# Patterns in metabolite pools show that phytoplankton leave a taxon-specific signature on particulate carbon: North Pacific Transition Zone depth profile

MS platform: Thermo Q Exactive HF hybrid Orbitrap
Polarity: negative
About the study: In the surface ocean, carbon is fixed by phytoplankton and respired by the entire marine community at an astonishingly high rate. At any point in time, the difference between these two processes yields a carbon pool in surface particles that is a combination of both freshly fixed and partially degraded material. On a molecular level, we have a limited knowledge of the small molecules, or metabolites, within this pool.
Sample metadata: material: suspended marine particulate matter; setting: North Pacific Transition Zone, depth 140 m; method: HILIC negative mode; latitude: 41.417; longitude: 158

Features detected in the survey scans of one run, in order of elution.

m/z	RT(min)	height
159.067	20.09	1.5e5
90.009	20.09	1.1e5
148.051	20.11	3.9e5
131.035	20.11	3.7e5
118.040	20.11	3.2e5
121.051	20.11	2.2e5
121.040	20.11	2.2e5
130.040	20.11	1.9e5
61.010	20.11	1.8e5
162.067	20.11	1.7e5
149.046	20.11	1.6e5
107.933	20.11	1.4e5
175.062	20.12	1.5e5
138.066	20.12	1.2e5
100.039	20.12	1.0e5
114.019	20.14	1.4e5
216.831	20.14	1.0e5
76.997	20.14	1.0e5
65.013	20.15	4.5e5
61.027	20.15	3.5e5
60.967	20.15	3.3e5
110.035	20.15	2.8e5
111.055	20.15	2.3e5
125.035	20.15	2.2e5
97.040	20.15	2.1e5
99.019	20.15	1.8e5
111.019	20.15	1.3e5
193.973	20.15	1.3e5
202.073	20.15	1.2e5
96.008	20.15	1.0e5
113.035	20.15	1.0e5
122.035	20.17	3.5e5
61.002	20.18	4.3e5
108.019	20.18	2.4e5
82.040	20.18	2.1e5
137.035	20.18	1.2e5
172.976	20.18	1.1e5
161.046	20.18	1.0e5
339.905	20.20	3.6e5
130.983	20.20	1.3e5
